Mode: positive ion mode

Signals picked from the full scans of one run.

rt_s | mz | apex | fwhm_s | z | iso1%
1016 | 362.933 | 7.3e1 | 3 | - | -
1016 | 645.610 | 5.6e1 | 5 | - | -
1016 | 529.410 | 3.7e1 | 5 | - | -
1016 | 480.441 | 4.4e1 | 5 | - | -
1017 | 718.725 | 4.9e1 | 4 | - | -
1018 | 581.582 | 8.5e1 | 5 | - | -
1018 | 546.511 | 7.6e1 | 4 | - | -
1018 | 613.534 | 3.8e1 | 4 | - | -
1018 | 738.736 | 2.5e1 | 4 | - | -
1018 | 877.836 | 2.1e1 | 4 | - | -
1019 | 498.895 | 7.8e1 | 5 | - | -
1019 | 561.504 | 5.7e1 | 4 | - | -
1019 | 629.568 | 5.6e1 | 5 | - | -
1019 | 705.720 | 5.0e1 | 5 | - | -
1019 | 391.275 | 3.3e1 | 5 | - | -
1019 | 673.638 | 4.3e1 | 5 | - | -
1020 | 600.538 | 7.0e1 | 3 | - | -
1020 | 341.083 | 2.5e1 | 4 | - | -
1020 | 733.774 | 1.9e1 | 4 | - | -
1021 | 103.954 | 1.8e1 | 4 | - | -
1021 | 537.517 | 7.4e1 | 3 | - | -
1021 | 462.839 | 2.7e1 | 5 | - | -
1022 | 634.867 | 7.6e1 | 3 | - | -
1022 | 611.625 | 8.7e1 | 8 | - | -
1022 | 530.839 | 3.4e1 | 3 | - | -
1023 | 659.638 | 6.8e1 | 5 | - | -
1023 | 146.986 | 5.1e1 | 7 | - | -
1023 | 1225.285 | 2.5e1 | 5 | - | -
1023 | 960.568 | 8.5e1 | 5 | - | -
1023 | 555.552 | 6.6e1 | 5 | - | -
1023 | 738.670 | 2.4e1 | 5 | - | -
1024 | 512.510 | 8.6e1 | 4 | - | -
1024 | 129.993 | 5.1e1 | 14 | - | -
1024 | 545.475 | 5.7e1 | 4 | - | -
1025 | 628.575 | 8.4e1 | 5 | - | -
1025 | 520.475 | 7.7e1 | 5 | - | -
1025 | 728.708 | 4.8e1 | 3 | - | -
1025 | 530.844 | 3.7e1 | 3 | - | -
1025 | 711.630 | 3.0e1 | 5 | - | -
1026 | 682.648 | 6.1e1 | 4 | - | -
1026 | 673.637 | 5.9e1 | 3 | - | -
1026 | 684.649 | 7.7e1 | 7 | - | -
1026 | 558.480 | 5.7e1 | 7 | - | -
1026 | 877.839 | 4.1e1 | 4 | - | -
1027 | 631.583 | 6.8e1 | 4 | - | -
1027 | 547.502 | 5.4e1 | 3 | - | -
1027 | 506.484 | 7.0e1 | 4 | - | -
1028 | 146.979 | 4.9e1 | 7 | - | -
1028 | 401.947 | 4.4e1 | 8 | - | -
1028 | 777.533 | 7.9e1 | 6 | - | -
1028 | 974.809 | 4.1e1 | 5 | - | -
1028 | 809.867 | 3.7e1 | 3 | - | -
1029 | 525.515 | 7.0e1 | 4 | - | -
1029 | 680.680 | 7.5e1 | 3 | - | -
1029 | 682.614 | 5.5e1 | 4 | - | -
1029 | 1083.790 | 4.4e1 | 6 | - | -
1029 | 1006.717 | 2.9e1 | 5 | - | -
1030 | 722.548 | 4.3e1 | 5 | - | -
1030 | 441.311 | 4.4e1 | 4 | - | -
1031 | 716.698 | 7.8e1 | 8 | - | -
1031 | 719.712 | 3.8e1 | 3 | - | -
1031 | 740.701 | 3.6e1 | 4 | - | -
1032 | 572.520 | 7.6e1 | 6 | - | -
1032 | 709.704 | 3.5e1 | 4 | - | -
1033 | 545.474 | 5.0e1 | 5 | - | -
1034 | 537.515 | 7.7e1 | 8 | - | -
1035 | 654.656 | 7.6e1 | 5 | - | -
1035 | 511.505 | 5.6e1 | 6 | - | -
1035 | 750.523 | 3.9e1 | 4 | - | -
1036 | 146.988 | 5.3e1 | 6 | - | -
1036 | 103.961 | 2.6e1 | 6 | - | -
1036 | 525.517 | 5.8e1 | 5 | - | -
1036 | 744.708 | 4.0e1 | 4 | - | -
1036 | 768.727 | 2.3e1 | 5 | - | -
1037 | 521.485 | 6.1e1 | 7 | - | -
1037 | 659.608 | 6.1e1 | 4 | - | -
1037 | 732.718 | 5.0e1 | 7 | - | -
1037 | 483.458 | 4.2e1 | 7 | - | -
1037 | 509.470 | 4.0e1 | 5 | - | -
1037 | 611.632 | 7.4e1 | 4 | - | -
1037 | 469.924 | 6.1e1 | 6 | - | -
1037 | 537.912 | 6.0e1 | 7 | - | -
1037 | 480.446 | 5.0e1 | 5 | - | -
1037 | 557.483 | 4.5e1 | 4 | - | -
1038 | 539.533 | 8.6e1 | 6 | - | -
1038 | 838.836 | 8.4e1 | 3 | - | -
1039 | 670.631 | 9.0e1 | 5 | - | -
1039 | 494.470 | 7.2e1 | 13 | - | -
1039 | 587.614 | 2.5e1 | 4 | - | -
1040 | 513.496 | 3.3e1 | 4 | - | -
1041 | 572.499 | 7.2e1 | 3 | - | -
1041 | 537.895 | 5.5e1 | 5 | - | -
1041 | 146.977 | 3.4e1 | 3 | - | -
1042 | 661.637 | 8.9e1 | 2 | - | -
1042 | 689.639 | 5.8e1 | 5 | - | -
1042 | 809.853 | 4.6e1 | 4 | - | -
1042 | 527.523 | 4.5e1 | 3 | - | -
1042 | 519.459 | 4.0e1 | 5 | - | -
1042 | 938.742 | 3.8e1 | 6 | - | -
1043 | 615.568 | 8.0e1 | 5 | - | -
